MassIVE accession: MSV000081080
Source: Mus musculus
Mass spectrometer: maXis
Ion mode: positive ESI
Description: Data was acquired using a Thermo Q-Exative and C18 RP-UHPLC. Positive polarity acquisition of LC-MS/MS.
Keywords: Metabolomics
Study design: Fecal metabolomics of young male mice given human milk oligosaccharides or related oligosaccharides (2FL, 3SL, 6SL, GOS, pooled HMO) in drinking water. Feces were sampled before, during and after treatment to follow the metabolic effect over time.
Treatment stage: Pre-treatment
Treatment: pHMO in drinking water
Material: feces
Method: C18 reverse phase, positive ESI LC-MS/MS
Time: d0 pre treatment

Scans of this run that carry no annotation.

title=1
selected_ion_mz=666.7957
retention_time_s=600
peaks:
117.0912 | 97 / 175.1325 | 46 / 322.2100 | 31 / 333.1883 | 41 / 352.2195 | 42 / 380.2447 | 36 / 389.2575 | 44 / 409.2662 | 48 / 410.7522 | 31 / 429.2853 | 43
439.7747 | 51 / 447.2928 | 32 / 449.2677 | 31 / 468.2922 | 33 / 477.2744 | 33 / 505.3338 | 82 / 526.3384 | 37 / 555.3672 | 38 / 563.3852 | 41 / 565.3494 | 33
584.8956 | 32 / 612.4096 | 47 / 621.4138 | 42 / 624.3842 | 32 / 663.1133 | 65 / 663.4423 | 100 / 663.7709 | 81 / 664.1036 | 32
END

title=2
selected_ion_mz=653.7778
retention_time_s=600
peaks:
117.0913 | 2 / 175.1334 | 2 / 233.1779 | 3 / 313.6964 | 2 / 330.1995 | 2 / 359.2228 | 2 / 380.2484 | 2 / 388.2444 | 3 / 389.2578 | 2 / 405.2517 | 2
408.7614 | 2 / 417.2678 | 5 / 417.7715 | 2 / 429.2809 | 3 / 446.2884 | 2 / 446.7828 | 2 / 447.2972 | 4 / 460.2818 | 2 / 463.2880 | 2 / 475.3112 | 2
475.8048 | 2 / 487.3264 | 2 / 489.8177 | 2 / 496.8356 | 2 / 504.3300 | 2 / 579.3727 | 3 / 621.4225 | 3 / 653.7770 | 100
END

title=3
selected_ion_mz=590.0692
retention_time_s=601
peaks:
210.1609 | 2 / 313.1999 | 6 / 313.6981 | 2 / 322.2037 | 3 / 387.2424 | 3 / 389.2527 | 4 / 438.2885 | 6 / 445.2807 | 3 / 457.7966 | 2 / 467.3243 | 4
496.3219 | 3 / 505.3372 | 5 / 523.6675 | 2 / 561.3557 | 2 / 563.3824 | 3 / 587.4155 | 4 / 590.0696 | 100
END

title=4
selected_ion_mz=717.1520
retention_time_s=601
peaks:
89.0630 | 4 / 108.0843 | 3 / 117.0916 | 3 / 157.1302 | 2 / 158.9630 | 2 / 177.1160 | 2 / 233.1698 | 3 / 313.1973 | 2 / 319.1704 | 2 / 361.2248 | 2
367.2356 | 2 / 371.2401 | 2 / 381.2335 | 4 / 417.2592 | 2 / 424.2724 | 2 / 449.2735 | 2 / 463.2866 | 3 / 504.3325 | 2 / 505.3420 | 2 / 535.3532 | 2
579.3788 | 2 / 662.7687 | 3 / 668.4556 | 2 / 679.4719 | 2 / 682.7134 | 3 / 695.4664 | 3 / 711.5346 | 2 / 717.1513 | 100
END

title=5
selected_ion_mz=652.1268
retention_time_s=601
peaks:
117.0917 | 48 / 186.1259 | 50 / 233.1787 | 66 / 313.2000 | 88 / 331.2085 | 47 / 380.2455 | 46 / 387.2346 | 46 / 388.7444 | 50 / 389.2534 | 84 / 405.2456 | 79
431.2828 | 55 / 446.2908 | 78 / 446.7899 | 49 / 447.2907 | 81 / 467.3091 | 62 / 475.3025 | 49 / 487.3301 | 100 / 491.3235 | 48 / 496.3445 | 52 / 503.3239 | 52
505.3336 | 94 / 563.3823 | 75 / 579.3726 | 51 / 591.4041 | 52 / 591.8931 | 50 / 621.4183 | 46 / 638.4328 | 58 / 649.9247 | 74
END

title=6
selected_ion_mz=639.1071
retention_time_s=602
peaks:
108.0875 | 3 / 313.2028 | 3 / 351.2296 | 2 / 380.2448 | 4 / 389.2568 | 3 / 395.2589 | 3 / 409.2744 | 4 / 419.2646 | 3 / 438.2952 | 3 / 447.2955 | 3
453.3045 | 2 / 453.7977 | 2 / 463.2962 | 2 / 471.2839 | 2 / 482.3136 | 2 / 482.8259 | 3 / 506.3403 | 3 / 563.3826 | 2 / 563.3954 | 2 / 593.3972 | 3
619.4117 | 2 / 621.4279 | 2 / 633.2212 | 3 / 633.4304 | 2 / 635.6823 | 2 / 636.7328 | 2 / 637.4062 | 2 / 639.1074 | 100
END

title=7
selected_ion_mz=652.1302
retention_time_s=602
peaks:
157.1213 | 58 / 175.1397 | 62 / 289.1682 | 52 / 321.7006 | 66 / 351.2296 | 100 / 380.2473 | 61 / 388.2466 | 61 / 389.2576 | 62 / 395.7613 | 55 / 405.2493 | 96
438.2883 | 65 / 438.7896 | 54 / 446.3010 | 58 / 446.8001 | 54 / 447.2997 | 58 / 467.3109 | 57 / 475.3124 | 70 / 489.3109 | 60 / 505.3376 | 80 / 533.3540 | 59
533.8621 | 81 / 563.3849 | 71 / 583.3865 | 63 / 648.4277 | 77 / 648.7798 | 86 / 649.4449 | 69 / 649.6785 | 66 / 650.4705 | 54
END

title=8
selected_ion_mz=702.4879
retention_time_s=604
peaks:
115.0779 | 2 / 117.0942 | 1 / 172.1124 | 2 / 175.1377 | 1 / 233.1796 | 2 / 315.2011 | 2 / 321.2082 | 2 / 335.2160 | 1 / 380.2567 | 2 / 381.2433 | 2
387.2416 | 2 / 389.2625 | 1 / 403.2537 | 2 / 405.2476 | 2 / 409.2732 | 2 / 417.2722 | 2 / 424.2847 | 2 / 448.2959 | 1 / 468.8093 | 1 / 505.3447 | 2
548.3588 | 2 / 606.3911 | 2 / 679.4716 | 1 / 693.1664 | 1 / 699.4935 | 2 / 700.7133 | 2 / 700.8148 | 1 / 702.4866 | 100
END

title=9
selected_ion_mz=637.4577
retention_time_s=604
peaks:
184.8913 | 36 / 313.1998 | 52 / 351.2389 | 65 / 360.2290 | 37 / 389.2602 | 65 / 390.2668 | 39 / 409.2787 | 76 / 417.2589 | 40 / 419.2756 | 42 / 429.2940 | 44
438.3099 | 67 / 447.3035 | 100 / 448.3090 | 43 / 453.3110 | 41 / 454.3078 | 42 / 467.3200 | 38 / 467.8217 | 44 / 477.3137 | 53 / 503.3224 | 39 / 540.3737 | 38
563.3796 | 41 / 574.8992 | 37 / 590.4058 | 45 / 634.9388 | 80 / 635.1720 | 59 / 635.4321 | 99 / 635.6770 | 37
END

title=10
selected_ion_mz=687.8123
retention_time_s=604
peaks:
108.0894 | 4 / 157.1085 | 3 / 177.1246 | 3 / 233.1785 | 5 / 347.2151 | 3 / 352.2217 | 3 / 359.2263 | 3 / 361.2281 | 4 / 391.2425 | 3 / 410.2635 | 4
439.2877 | 4 / 453.3081 | 4 / 463.2974 | 3 / 468.3115 | 5 / 482.3224 | 5 / 511.8513 | 3 / 521.3464 | 4 / 563.3945 | 3 / 584.3929 | 3 / 607.4104 | 4
638.7711 | 6 / 639.1024 | 4 / 639.4516 | 4 / 651.4452 | 3 / 679.4812 | 4 / 682.4471 | 3 / 685.4579 | 4 / 687.8116 | 100
END

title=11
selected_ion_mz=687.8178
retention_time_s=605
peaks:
87.0466 | 3 / 89.0657 | 2 / 147.1061 | 3 / 157.1116 | 3 / 157.1275 | 3 / 177.1155 | 2 / 233.1849 | 3 / 359.7360 | 2 / 361.2456 | 2 / 371.2439 | 3
388.2638 | 4 / 408.7696 | 2 / 409.2808 | 3 / 417.2732 | 2 / 446.3029 | 2 / 447.3058 | 3 / 449.2984 | 3 / 475.8181 | 2 / 511.3544 | 2 / 569.4068 | 2
593.3977 | 2 / 609.4122 | 3 / 612.4314 | 2 / 639.4446 | 3 / 679.4823 | 2 / 685.1358 | 2 / 685.4738 | 3 / 687.8170 | 100
END

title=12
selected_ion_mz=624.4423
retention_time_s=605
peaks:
87.0494 | 3 / 105.9923 | 3 / 117.0953 | 4 / 157.1098 | 3 / 157.1267 | 4 / 175.1378 | 3 / 186.1283 | 3 / 233.1860 | 5 / 289.9537 | 4 / 380.2619 | 4
389.2624 | 4 / 413.9791 | 4 / 417.3391 | 3 / 433.2892 | 5 / 456.0005 | 3 / 460.8177 | 4 / 478.0040 | 4 / 489.3329 | 3 / 491.3370 | 3 / 505.3584 | 3
506.3575 | 3 / 540.0280 | 4 / 541.0402 | 4 / 607.4151 | 5 / 621.4318 | 5 / 622.0486 | 40 / 622.4463 | 5 / 624.4407 | 100
END

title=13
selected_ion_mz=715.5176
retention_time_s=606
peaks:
117.1002 | 52 / 144.0837 | 48 / 175.1379 | 74 / 208.1413 | 43 / 309.6797 | 47 / 313.2072 | 55 / 363.2113 | 45 / 389.2660 | 49 / 396.2527 | 46 / 409.2834 | 72
421.2487 | 67 / 425.2766 | 45 / 429.2952 | 49 / 447.3098 | 68 / 454.2901 | 66 / 505.3490 | 83 / 512.8458 | 59 / 541.8577 | 63 / 599.8923 | 44 / 621.4392 | 44
671.7078 | 48 / 679.4781 | 53 / 711.4740 | 90 / 711.8280 | 86 / 712.1563 | 100 / 712.4858 | 90 / 712.8218 | 83 / 715.5150 | 43
END

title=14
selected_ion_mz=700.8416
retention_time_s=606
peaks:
115.0824 | 42 / 157.1098 | 52 / 273.2038 | 42 / 313.2050 | 53 / 319.1793 | 43 / 366.2364 | 43 / 371.2493 | 47 / 380.2561 | 54 / 380.7598 | 51 / 389.2648 | 100
403.2630 | 48 / 409.2807 | 48 / 432.2757 | 46 / 433.2943 | 51 / 446.3048 | 68 / 447.3094 | 97 / 448.3061 | 47 / 490.3264 | 46 / 505.3541 | 61 / 519.3539 | 56
519.8484 | 47 / 525.3520 | 45 / 526.4342 | 41 / 548.3675 | 50 / 679.4933 | 54 / 697.1415 | 89 / 697.4865 | 73 / 697.8126 | 52
END

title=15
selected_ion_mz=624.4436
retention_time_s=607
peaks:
117.0947 | 4 / 291.2254 | 2 / 313.2106 | 2 / 342.2326 | 2 / 371.2483 | 3 / 372.2613 | 2 / 373.2480 | 2 / 380.2519 | 3 / 389.2672 | 3 / 395.2633 | 3
414.0013 | 2 / 445.2946 | 2 / 447.3051 | 3 / 458.3178 | 2 / 460.3236 | 2 / 461.3112 | 2 / 467.3207 | 2 / 489.3370 | 3 / 491.3321 | 2 / 505.3506 | 3
525.8727 | 3 / 540.0233 | 5 / 558.0350 | 2 / 575.3922 | 2 / 621.4385 | 4 / 622.0530 | 23 / 622.5154 | 2 / 624.4444 | 100
END

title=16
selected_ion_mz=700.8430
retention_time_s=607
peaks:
115.0805 | 33 / 157.1068 | 36 / 175.1381 | 42 / 233.1815 | 27 / 313.2094 | 26 / 319.1838 | 33 / 322.2122 | 27 / 351.2327 | 35 / 374.2456 | 48 / 374.7411 | 42
389.2686 | 55 / 403.2598 | 27 / 409.2828 | 48 / 432.2802 | 59 / 435.2679 | 30 / 438.3027 | 26 / 448.3195 | 27 / 461.3029 | 42 / 461.8242 | 40 / 467.3317 | 28
490.8291 | 27 / 505.3501 | 59 / 563.3958 | 32 / 621.4437 | 49 / 697.1552 | 100 / 697.4918 | 76 / 697.8226 | 51 / 698.1478 | 26
END

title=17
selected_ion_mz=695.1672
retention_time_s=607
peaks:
133.0908 | 74 / 151.0917 | 52 / 186.1326 | 52 / 190.9118 | 81 / 233.1853 | 56 / 319.1844 | 63 / 345.7192 | 51 / 374.2415 | 58 / 374.7427 | 53 / 377.2281 | 66
389.2672 | 95 / 403.2584 | 77 / 409.2852 | 73 / 432.2826 | 69 / 435.2719 | 81 / 447.3116 | 82 / 461.8058 | 80 / 487.3374 | 70 / 490.3224 | 69 / 493.3228 | 55
505.3499 | 54 / 548.3730 | 81 / 554.3970 | 52 / 563.3929 | 84 / 607.4182 | 58 / 667.4410 | 68 / 673.1407 | 100 / 679.4865 | 54
END

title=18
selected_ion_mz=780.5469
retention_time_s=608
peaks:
99.0840 | 6 / 101.0636 | 5 / 101.1016 | 5 / 144.0821 | 17 / 175.0034 | 5 / 229.1579 | 5 / 247.8392 | 6 / 282.1875 | 5 / 404.2480 | 9 / 453.2990 | 5
477.3333 | 6 / 505.3478 | 7 / 520.3301 | 6 / 521.3510 | 5 / 577.3767 | 5 / 665.4612 | 6 / 703.1667 | 5 / 708.8815 | 5 / 721.4974 | 8 / 726.2203 | 6
730.5125 | 5 / 731.5046 | 5 / 736.5131 | 10 / 736.8282 | 5 / 741.5095 | 5 / 755.5092 | 5 / 759.5034 | 5 / 780.5448 | 100
END

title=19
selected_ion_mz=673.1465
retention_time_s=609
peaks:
87.0489 | 2 / 89.0617 | 2 / 117.0959 | 3 / 133.0991 | 2 / 233.1831 | 2 / 347.2189 | 2 / 351.2388 | 2 / 361.2339 | 3 / 380.2525 | 2 / 389.2649 | 2
391.2450 | 2 / 409.2821 | 2 / 409.7850 | 2 / 431.7997 | 2 / 433.2922 | 2 / 445.2928 | 2 / 447.3128 | 5 / 460.3198 | 2 / 463.3001 | 2 / 475.3249 | 2
496.8448 | 3 / 547.3763 | 2 / 579.3923 | 2 / 624.4315 | 2 / 671.4691 | 2 / 673.1438 | 100
END

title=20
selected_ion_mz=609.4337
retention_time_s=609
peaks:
108.0894 | 4 / 117.0959 | 9 / 175.1399 | 3 / 314.2070 | 3 / 325.2209 | 4 / 331.2146 | 4 / 389.2612 | 4 / 438.3034 | 3 / 445.2971 | 3 / 447.3065 | 7
448.3157 | 3 / 477.8156 | 3 / 496.3455 | 3 / 496.8435 | 3 / 505.3498 | 6 / 524.8658 | 4 / 545.3826 | 3 / 561.3772 | 3 / 563.3918 | 4 / 564.4045 | 4
603.4542 | 3 / 609.4351 | 100
END

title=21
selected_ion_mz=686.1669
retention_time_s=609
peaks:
108.0880 | 48 / 117.0981 | 62 / 177.1193 | 48 / 313.2068 | 55 / 331.2199 | 58 / 371.2518 | 57 / 381.7538 | 49 / 389.2679 | 88 / 409.2809 | 62 / 417.2744 | 48
419.2821 | 48 / 430.2898 | 50 / 439.7986 | 61 / 446.2942 | 46 / 447.3071 | 93 / 449.2960 | 46 / 468.3129 | 100 / 468.8219 | 64 / 505.3512 | 51 / 526.3618 | 46
563.3978 | 55 / 584.3957 | 46 / 621.4420 | 47 / 637.4393 | 47 / 679.4924 | 55 / 682.4728 | 94 / 682.8043 | 74 / 683.4738 | 81
END

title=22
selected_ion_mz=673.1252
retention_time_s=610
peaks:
87.0442 | 2 / 89.0605 | 2 / 175.1337 | 2 / 313.1971 | 2 / 331.2104 | 1 / 350.2203 | 2 / 372.2426 | 1 / 380.2495 | 1 / 388.2442 | 1 / 389.2539 | 2
408.2584 | 3 / 409.2677 | 3 / 417.2696 | 1 / 446.2884 | 1 / 447.2998 | 2 / 448.2979 | 2 / 463.2886 | 2 / 475.3155 | 1 / 482.3115 | 1 / 489.3448 | 1
496.3295 | 3 / 504.3251 | 1 / 505.3398 | 2 / 525.3487 | 2 / 533.8446 | 2 / 621.4240 | 2 / 671.4319 | 2 / 673.1254 | 100
END

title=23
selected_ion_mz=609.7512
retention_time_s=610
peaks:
108.0888 | 3 / 117.0943 | 3 / 139.0718 | 2 / 331.2147 | 2 / 380.2463 | 4 / 381.2616 | 2 / 389.2520 | 5 / 400.7683 | 2 / 409.2620 | 3 / 437.2838 | 2
438.2855 | 5 / 445.2776 | 3 / 447.2953 | 4 / 448.2932 | 3 / 467.3086 | 3 / 496.3343 | 2 / 496.8448 | 2 / 505.3362 | 5 / 506.3429 | 4 / 545.3619 | 2
563.3829 | 5 / 582.9778 | 2 / 604.0152 | 2 / 609.7506 | 100
END

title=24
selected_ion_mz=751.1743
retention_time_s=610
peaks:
315.1859 | 3 / 319.1665 | 3 / 352.2101 | 3 / 403.2480 | 2 / 409.2747 | 3 / 431.2762 | 2 / 433.2821 | 3 / 467.3042 | 3 / 475.2784 | 2 / 476.8024 | 3
489.3185 | 2 / 505.8259 | 2 / 512.8234 | 2 / 540.3475 | 3 / 563.3760 | 5 / 570.8687 | 2 / 592.8737 | 3 / 621.4188 | 3 / 673.1329 | 3 / 687.7819 | 3
696.8102 | 3 / 697.1229 | 6 / 697.4585 | 3 / 702.1349 | 3 / 704.1365 | 3 / 705.1233 | 3 / 708.4454 | 4 / 751.1733 | 100
END

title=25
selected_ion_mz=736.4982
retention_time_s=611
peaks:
87.0444 | 4 / 117.0913 | 3 / 133.0848 | 3 / 255.1584 | 3 / 359.2239 | 2 / 364.2292 | 3 / 371.2365 | 3 / 402.2581 | 3 / 410.2639 | 3 / 417.2684 | 3
432.2901 | 3 / 438.2886 | 3 / 453.8111 | 3 / 463.2933 | 3 / 467.3063 | 3 / 468.3035 | 3 / 497.3168 | 4 / 497.8314 | 3 / 504.8240 | 3 / 519.3391 | 4
537.3356 | 3 / 682.4519 | 4 / 682.8046 | 3 / 687.4662 | 4 / 687.8016 | 3 / 688.1398 | 6 / 688.7987 | 3 / 736.4985 | 100
END

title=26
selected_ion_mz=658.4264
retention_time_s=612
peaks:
115.0705 | 2 / 175.1256 | 3 / 255.1413 | 2 / 313.1862 | 3 / 313.6879 | 2 / 331.2039 | 3 / 361.2057 | 3 / 365.2280 | 2 / 380.2406 | 3 / 380.7339 | 2
389.2401 | 2 / 395.2384 | 3 / 409.2534 | 3 / 419.2513 | 3 / 424.2639 | 4 / 447.2813 | 2 / 460.2934 | 2 / 467.2992 | 2 / 482.3035 | 2 / 535.3301 | 2
563.3530 | 3 / 564.3723 | 2 / 576.8670 | 2 / 593.3766 | 2 / 622.4110 | 2 / 627.3649 | 2 / 651.4139 | 2 / 658.4238 | 100
END

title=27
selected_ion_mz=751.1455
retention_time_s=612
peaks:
117.0876 | 2 / 133.0826 | 3 / 175.1300 | 3 / 197.1073 | 2 / 233.1927 | 2 / 331.1998 | 2 / 389.2430 | 3 / 418.2414 | 2 / 438.2623 | 2 / 447.2759 | 3
453.2773 | 2 / 467.7988 | 2 / 468.2762 | 3 / 476.2745 | 3 / 490.8116 | 2 / 505.3102 | 3 / 512.8090 | 2 / 563.4481 | 2 / 592.3641 | 2 / 651.4348 | 2
665.4193 | 2 / 678.0912 | 3 / 680.4510 | 2 / 702.1246 | 2 / 702.4446 | 2 / 748.8027 | 2 / 749.4958 | 2 / 751.1462 | 100
END

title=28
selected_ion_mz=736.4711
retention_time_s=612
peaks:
133.0804 | 2 / 158.9602 | 2 / 177.1105 | 2 / 350.1710 | 2 / 388.2305 | 2 / 394.2298 | 2 / 395.2307 | 2 / 405.2331 | 3 / 417.7437 | 2 / 419.2476 | 2
424.2616 | 2 / 447.2809 | 2 / 453.2791 | 2 / 454.7660 | 3 / 468.2831 | 2 / 482.3007 | 2 / 505.3327 | 2 / 511.8281 | 2 / 548.3398 | 2 / 687.4630 | 2
688.1190 | 4 / 688.4468 | 2 / 696.9326 | 2 / 697.1860 | 2 / 708.1835 | 3 / 710.4719 | 2 / 732.4541 | 2 / 736.4698 | 100
END

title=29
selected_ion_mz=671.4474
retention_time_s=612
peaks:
117.0880 | 91 / 133.0864 | 51 / 186.1172 | 59 / 197.1095 | 54 / 359.2173 | 70 / 371.2265 | 56 / 380.2346 | 64 / 387.2226 | 61 / 388.2267 | 77 / 389.2380 | 70
400.2493 | 50 / 417.2504 | 58 / 417.7489 | 82 / 447.2787 | 100 / 463.2702 | 85 / 475.2997 | 61 / 496.3096 | 50 / 504.3099 | 79 / 505.3201 | 73 / 524.3378 | 48
563.3580 | 94 / 564.3746 | 53 / 591.3643 | 51 / 621.3987 | 70 / 622.4078 | 53 / 637.3965 | 59 / 667.7536 | 50 / 668.7672 | 48
END

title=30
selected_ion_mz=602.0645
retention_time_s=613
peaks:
117.0875 | 33 / 157.1147 | 35 / 233.1678 | 28 / 313.1868 | 60 / 322.1988 | 29 / 351.2159 | 63 / 371.2285 | 45 / 380.2344 | 68 / 380.7328 | 36 / 389.2387 | 66
409.2533 | 79 / 409.7576 | 44 / 410.2470 | 25 / 438.2743 | 50 / 438.7743 | 26 / 439.2682 | 45 / 447.2775 | 100 / 466.3090 | 32 / 467.2989 | 32 / 467.8029 | 25
496.3109 | 28 / 496.3431 | 24 / 505.3224 | 51 / 516.3334 | 24 / 525.3311 | 24 / 561.3477 | 24 / 563.3710 | 32 / 583.3629 | 29
END

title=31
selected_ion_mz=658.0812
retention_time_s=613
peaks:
99.0764 | 1 / 117.0868 | 2 / 215.1397 | 1 / 322.1940 | 1 / 331.1923 | 2 / 342.1992 | 2 / 361.2001 | 1 / 371.2259 | 1 / 380.2289 | 2 / 389.2361 | 2
409.2441 | 1 / 409.7484 | 1 / 419.2405 | 1 / 424.2534 | 2 / 431.2535 | 2 / 438.2690 | 1 / 439.2662 | 1 / 447.2732 | 3 / 482.2869 | 2 / 482.7898 | 2
491.3026 | 2 / 505.3149 | 2 / 519.3139 | 1 / 593.3614 | 1 / 651.4027 | 2 / 655.9687 | 1 / 656.3953 | 1 / 658.0805 | 100
END

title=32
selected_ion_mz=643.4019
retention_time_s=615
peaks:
81.0674 | 4 / 108.0811 | 4 / 115.0680 | 6 / 117.0844 | 8 / 174.9897 | 4 / 175.1218 | 4 / 224.1597 | 3 / 255.1487 | 3 / 313.1741 | 4 / 317.1749 | 4
343.1886 | 5 / 361.2011 | 4 / 373.2162 | 4 / 375.2123 | 10 / 380.7278 | 4 / 389.2299 | 5 / 402.2255 | 3 / 403.7372 | 3 / 430.2647 | 3 / 431.2598 | 6
438.2716 | 4 / 447.2658 | 4 / 467.2836 | 3 / 518.3088 | 4 / 605.3702 | 3 / 621.3840 | 5 / 643.3960 | 100
END

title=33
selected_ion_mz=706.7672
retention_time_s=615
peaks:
115.0706 | 4 / 117.0833 | 5 / 195.1140 | 3 / 252.1536 | 3 / 313.1773 | 3 / 315.1610 | 3 / 361.1983 | 4 / 373.2064 | 4 / 380.2208 | 4 / 438.2635 | 3
446.2531 | 3 / 453.2583 | 4 / 454.7734 | 3 / 511.2974 | 5 / 535.3061 | 3 / 563.3514 | 3 / 621.3784 | 3 / 658.0745 | 5 / 658.0898 | 6 / 658.4059 | 12
658.7390 | 4 / 664.4046 | 4 / 675.1630 | 3 / 691.3900 | 3 / 703.1053 | 4 / 703.4280 | 3 / 704.9143 | 3 / 706.7674 | 100
END

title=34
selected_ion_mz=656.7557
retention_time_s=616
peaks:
99.0742 | 41 / 175.1236 | 52 / 184.8755 | 35 / 255.1391 | 30 / 263.1726 | 33 / 337.1878 | 38 / 366.2053 | 32 / 375.2172 | 37 / 380.2278 | 39 / 389.2283 | 50
395.2307 | 46 / 409.7381 | 30 / 410.7414 | 31 / 419.2392 | 33 / 424.7536 | 45 / 453.2643 | 99 / 453.7691 | 30 / 466.2668 | 34 / 482.2847 | 31 / 505.3138 | 100
511.2992 | 44 / 535.3127 | 33 / 563.3455 | 48 / 593.3500 | 45 / 651.3820 | 55 / 652.4020 | 36 / 653.3899 | 55 / 654.3934 | 35
END

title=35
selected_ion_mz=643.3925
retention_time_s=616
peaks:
108.0764 | 2 / 233.1616 | 2 / 299.1653 | 3 / 313.1799 | 2 / 315.1883 | 2 / 371.2167 | 2 / 376.2064 | 2 / 389.2286 | 2 / 393.2249 | 3 / 409.2353 | 3
431.2493 | 2 / 433.2465 | 2 / 437.7488 | 2 / 447.2681 | 5 / 460.2766 | 2 / 489.7895 | 4 / 505.2991 | 3 / 525.3040 | 2 / 545.3493 | 2 / 547.3168 | 4
563.3329 | 2 / 615.0765 | 2 / 621.3747 | 4 / 643.3907 | 100
END

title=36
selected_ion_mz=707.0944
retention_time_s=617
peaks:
87.0398 | 2 / 115.0667 | 2 / 313.1783 | 2 / 361.1917 | 2 / 373.2099 | 3 / 377.1797 | 2 / 389.2251 | 2 / 391.2020 | 2 / 409.2416 | 3 / 410.2284 | 2
417.2379 | 3 / 424.2217 | 2 / 427.1202 | 2 / 438.2501 | 3 / 447.2634 | 3 / 467.2817 | 2 / 468.2688 | 3 / 496.7814 | 2 / 497.8054 | 2 / 521.2995 | 2
526.7953 | 2 / 555.3296 | 3 / 621.3765 | 2 / 658.0640 | 3 / 658.3990 | 2 / 658.7282 | 2 / 664.3970 | 2 / 707.0947 | 100
END

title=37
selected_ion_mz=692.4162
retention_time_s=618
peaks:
117.0792 | 3 / 147.0898 | 3 / 157.1108 | 3 / 186.1100 | 4 / 190.8887 | 6 / 197.0997 | 2 / 313.1787 | 3 / 358.1879 | 3 / 371.2144 | 3 / 389.2231 | 3
405.2150 | 3 / 417.2262 | 5 / 417.7420 | 3 / 429.2492 | 3 / 446.2551 | 3 / 447.2672 | 4 / 464.2469 | 3 / 475.2769 | 3 / 496.2992 | 3 / 519.2816 | 3
522.2963 | 3 / 525.3315 | 3 / 621.3804 | 3 / 644.0552 | 3 / 675.3854 | 4 / 680.4211 | 2 / 689.7433 | 3 / 692.4175 | 100
END

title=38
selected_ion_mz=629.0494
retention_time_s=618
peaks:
99.0714 | 5 / 108.0768 | 7 / 117.0908 | 3 / 137.0976 | 4 / 158.9542 | 6 / 166.1167 | 4 / 186.1052 | 5 / 233.1599 | 5 / 331.1812 | 4 / 351.7051 | 6
371.2108 | 5 / 408.2284 | 3 / 418.0793 | 3 / 429.7479 | 5 / 445.2386 | 6 / 448.2623 | 4 / 467.2718 | 8 / 467.7787 | 3 / 505.2923 | 6 / 525.3047 | 3
563.3397 | 5 / 564.3369 | 5 / 621.3834 | 5 / 627.3725 | 8 / 629.0453 | 100
END

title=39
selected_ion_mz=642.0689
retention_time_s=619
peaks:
99.0720 | 52 / 175.1192 | 47 / 186.1122 | 54 / 219.1409 | 54 / 233.1602 | 51 / 373.2173 | 93 / 375.2074 | 100 / 380.7175 | 52 / 409.2377 | 58 / 415.2442 | 49
431.2443 | 76 / 433.2445 | 76 / 438.7578 | 50 / 445.2440 | 47 / 447.2609 | 73 / 460.2661 | 76 / 466.2708 | 53 / 491.2842 | 51 / 496.2921 | 93 / 505.3025 | 52
518.2992 | 53 / 561.3124 | 59 / 563.3308 | 82 / 577.3340 | 48
END

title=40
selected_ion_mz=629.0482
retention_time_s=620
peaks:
108.0784 | 2 / 117.0827 | 3 / 157.0903 | 3 / 177.0971 | 2 / 197.0999 | 2 / 311.1576 | 2 / 352.2001 | 2 / 389.2191 | 6 / 409.2388 | 2 / 429.2493 | 2
438.2566 | 2 / 445.2425 | 2 / 447.2576 | 6 / 448.2555 | 5 / 467.7742 | 3 / 495.3022 | 2 / 496.2928 | 3 / 497.2886 | 3 / 505.2965 | 5 / 506.3001 | 2
525.3043 | 2 / 525.8234 | 3 / 555.3331 | 2 / 563.3285 | 5 / 564.3445 | 3 / 625.4310 | 2 / 629.0473 | 100
END

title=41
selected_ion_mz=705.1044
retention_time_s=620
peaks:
100.0758 | 22 / 117.0825 | 43 / 157.0910 | 24 / 179.1060 | 22 / 215.1315 | 21 / 381.7108 | 23 / 389.2203 | 32 / 391.2018 | 22 / 409.2386 | 34 / 409.7387 | 34
419.2258 | 21 / 438.2584 | 30 / 439.2480 | 25 / 439.7498 | 21 / 447.2612 | 33 / 448.2629 | 21 / 467.2768 | 22 / 505.2943 | 25 / 525.3154 | 22 / 555.8260 | 29
563.3345 | 37 / 621.3765 | 22 / 623.3386 | 25 / 679.4078 | 25 / 701.4136 | 25 / 701.7485 | 100 / 702.0844 | 73 / 702.7509 | 31
END

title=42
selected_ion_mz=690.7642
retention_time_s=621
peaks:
87.0367 | 46 / 99.0737 | 44 / 117.0814 | 44 / 175.1204 | 84 / 255.1360 | 45 / 301.1558 | 42 / 350.1914 | 43 / 359.6997 | 58 / 361.1941 | 44 / 371.2099 | 81
380.2196 | 56 / 380.7163 | 44 / 388.2125 | 40 / 417.2357 | 75 / 438.2565 | 52 / 446.2498 | 87 / 447.2602 | 100 / 467.2693 | 66 / 475.7743 | 42 / 476.2745 | 43
491.2796 | 44 / 505.3009 | 43 / 621.3688 | 64 / 643.3865 | 67 / 644.0435 | 75 / 644.3843 | 42 / 665.3940 | 41 / 679.4113 | 57
END

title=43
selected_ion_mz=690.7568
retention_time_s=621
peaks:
175.1182 | 37 / 176.1227 | 31 / 359.1883 | 50 / 379.2028 | 33 / 380.2184 | 35 / 388.2088 | 43 / 389.2167 | 64 / 395.2155 | 45 / 402.7195 | 37 / 417.7296 | 50
438.2443 | 100 / 445.2453 | 33 / 446.2495 | 41 / 447.2573 | 68 / 463.2501 | 40 / 475.2713 | 38 / 504.2805 | 45 / 505.2938 | 33 / 533.3101 | 39 / 533.7988 | 34
554.3162 | 42 / 563.3301 | 41 / 579.3257 | 36 / 643.3768 | 66 / 643.7101 | 31 / 644.0405 | 41 / 679.4027 | 42 / 687.3955 | 33
END

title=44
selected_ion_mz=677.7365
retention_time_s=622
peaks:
108.0764 | 3 / 137.0939 | 3 / 147.0881 | 3 / 313.1696 | 3 / 328.1780 | 3 / 361.1898 | 3 / 389.2185 | 4 / 409.2336 | 2 / 419.2282 | 5 / 438.2531 | 3
447.2559 | 5 / 453.2517 | 3 / 467.2644 | 3 / 482.2716 | 2 / 482.7804 | 2 / 487.2900 | 2 / 491.2841 | 2 / 503.2816 | 3 / 540.3150 | 3 / 629.0340 | 5
629.3796 | 3 / 651.3694 | 3 / 674.8726 | 6 / 675.1328 | 5 / 675.3774 | 2 / 675.6257 | 4 / 675.8876 | 4 / 677.7344 | 100
END

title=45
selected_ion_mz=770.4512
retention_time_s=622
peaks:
99.0736 | 7 / 101.0854 | 3 / 157.1098 | 4 / 158.9501 | 6 / 299.1594 | 3 / 309.1560 | 3 / 357.6912 | 4 / 374.1996 | 5 / 377.1646 | 4 / 389.2157 | 4
407.1846 | 5 / 425.2219 | 5 / 434.9261 | 3 / 490.2697 | 3 / 491.2662 | 3 / 533.3113 | 5 / 535.3015 | 5 / 537.2726 | 4 / 563.3212 | 7 / 640.3557 | 4
692.0854 | 4 / 692.4085 | 5 / 709.3916 | 4 / 723.4226 | 4 / 726.7540 | 4 / 733.6674 | 4 / 770.4504 | 100
END

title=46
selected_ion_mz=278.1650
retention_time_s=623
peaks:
91.0471 | 59 / 103.0447 | 8 / 105.0608 | 43 / 115.0444 | 18 / 117.0599 | 75 / 118.0601 | 11 / 129.0574 | 22 / 141.0587 | 16 / 155.0723 | 43 / 178.0611 | 47
179.0690 | 39 / 180.0705 | 8 / 190.0593 | 8 / 191.0684 | 100 / 192.0733 | 37 / 193.0817 | 20 / 202.0589 | 9 / 203.0667 | 53 / 204.0748 | 44 / 205.0826 | 54
206.0835 | 9 / 217.0830 | 23 / 218.0888 | 60 / 219.0935 | 9 / 231.0956 | 13 / 233.1117 | 67 / 234.1154 | 26 / 278.1647 | 28
END

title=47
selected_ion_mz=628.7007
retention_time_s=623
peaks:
175.1165 | 2 / 186.1047 | 1 / 233.1521 | 2 / 313.1733 | 2 / 380.2176 | 2 / 389.2144 | 5 / 395.2116 | 1 / 409.2306 | 3 / 429.2452 | 2 / 438.2455 | 2
447.2513 | 5 / 448.2589 | 1 / 467.2658 | 3 / 505.2874 | 2 / 506.3056 | 2 / 554.3138 | 1 / 561.3073 | 1 / 563.3224 | 2 / 621.3613 | 2 / 628.7003 | 100
END

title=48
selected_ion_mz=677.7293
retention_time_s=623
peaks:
99.0698 | 1 / 117.0803 | 2 / 215.1224 | 2 / 328.1763 | 1 / 361.1797 | 1 / 366.1943 | 1 / 380.2156 | 2 / 387.1971 | 1 / 389.2138 | 3 / 395.2180 | 2
409.2338 | 3 / 419.2245 | 3 / 424.2293 | 1 / 438.2476 | 1 / 447.2498 | 2 / 477.2573 | 2 / 482.7560 | 2 / 505.2867 | 2 / 511.2887 | 2 / 533.3066 | 1
535.2953 | 2 / 607.3430 | 1 / 628.7323 | 1 / 629.0378 | 1 / 641.8696 | 2 / 651.3723 | 1 / 675.3723 | 1 / 677.7277 | 100
END

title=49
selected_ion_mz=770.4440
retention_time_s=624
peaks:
90.9710 | 3 / 115.0673 | 3 / 144.0646 | 3 / 175.1203 | 4 / 303.1359 | 3 / 349.1543 | 3 / 354.9485 | 3 / 373.2093 | 3 / 389.2050 | 3 / 396.2002 | 3
405.1924 | 5 / 438.7411 | 3 / 452.7406 | 3 / 511.2827 | 3 / 531.8107 | 2 / 534.7927 | 3 / 535.3021 | 3 / 563.8083 | 3 / 621.3499 | 4 / 667.3443 | 3
677.4112 | 3 / 686.3811 | 3 / 711.7715 | 4 / 716.3345 | 3 / 716.7336 | 3 / 739.4158 | 3 / 768.4498 | 3 / 770.4429 | 100
END

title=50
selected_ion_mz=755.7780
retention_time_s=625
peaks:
89.0531 | 3 / 133.0752 | 3 / 173.0831 | 3 / 175.1220 | 2 / 351.2015 | 2 / 358.1799 | 2 / 367.6928 | 3 / 389.2169 | 3 / 425.2304 | 3 / 425.7286 | 2
438.2541 | 2 / 439.2344 | 2 / 447.2520 | 3 / 449.2556 | 2 / 483.2592 | 2 / 490.2644 | 2 / 505.2979 | 3 / 518.2964 | 2 / 541.3214 | 3 / 608.3674 | 2
621.3608 | 2 / 622.3786 | 2 / 657.3781 | 2 / 663.4050 | 2 / 677.4003 | 2 / 707.4464 | 2 / 752.7808 | 3 / 755.7769 | 100
END

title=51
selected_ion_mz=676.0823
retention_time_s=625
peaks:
115.0647 | 43 / 172.0890 | 42 / 197.0981 | 39 / 331.1811 | 55 / 361.1899 | 56 / 366.1983 | 34 / 366.7004 | 34 / 371.2065 | 41 / 389.2169 | 41 / 395.2138 | 53
395.7155 | 33 / 409.7348 | 32 / 419.2243 | 84 / 424.2339 | 48 / 447.2567 | 44 / 453.2474 | 61 / 467.7759 | 39 / 511.2900 | 67 / 535.2975 | 45 / 540.3175 | 54
563.3243 | 52 / 564.3333 | 34 / 593.3354 | 34 / 628.7043 | 51 / 629.0353 | 100 / 651.3720 | 90
END
